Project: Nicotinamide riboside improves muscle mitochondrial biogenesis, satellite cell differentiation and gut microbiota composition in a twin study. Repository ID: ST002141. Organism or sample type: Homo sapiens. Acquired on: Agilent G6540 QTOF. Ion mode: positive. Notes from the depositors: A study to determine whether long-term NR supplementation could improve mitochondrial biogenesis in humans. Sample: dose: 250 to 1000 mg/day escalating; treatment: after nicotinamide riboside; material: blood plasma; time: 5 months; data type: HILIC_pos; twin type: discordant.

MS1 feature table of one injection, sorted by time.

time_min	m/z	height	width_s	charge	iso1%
0.85	122.056	6.9e2	5	-	-
0.85	628.498	6.9e2	12	-	-
0.85	557.445	6.8e2	11	-	-
0.85	127.122	6.5e2	4	-	-
0.85	382.258	3.9e2	5	-	-
0.86	172.133	2.1e3	3	-	-
0.86	633.256	1.9e3	6	-	-
0.86	223.117	1.4e3	2	-	-
0.86	175.054	1.4e3	2	-	-
0.86	340.351	8.5e2	9	-	-
0.86	282.280	8.4e2	9	-	-
0.86	326.229	8.3e2	4	-	-
0.86	391.343	8.1e2	23	-	-
0.86	210.160	7.1e2	12	-	-
0.86	144.102	6.3e2	9	-	-
0.86	200.165	5.1e2	10	-	-
0.86	366.372	4.8e2	7	-	-
0.86	599.251	4.6e2	3	-	-
0.86	197.128	4.5e2	6	-	-
0.86	347.315	3.9e2	4	-	-
0.88	444.367	1.7e3	5	-	-
0.88	308.294	1.7e3	18	-	-
0.88	466.351	1.1e3	4	-	-
0.88	255.160	9.9e2	5	-	-
0.88	1358.830	7.8e2	4	1	116
0.88	90.935	5.6e2	10	-	-
0.88	141.102	5.3e2	5	-	-
0.88	289.293	4.9e2	8	-	-
0.88	155.117	4.6e2	12	-	-
0.89	776.579	2.1e3	4	-	-
0.89	227.172	1.7e3	12	-	-
0.89	138.091	1.6e3	4	-	-
0.89	464.339	1.4e3	5	-	-
0.89	105.954	1.3e3	18	-	-
0.89	102.091	1.3e3	4	-	-
0.89	166.087	9.2e2	4	-	-
0.89	458.346	6.9e2	5	-	-
0.89	372.275	5.8e2	12	-	-
0.89	659.513	5.5e2	12	-	-
0.89	251.186	5.1e2	11	-	-
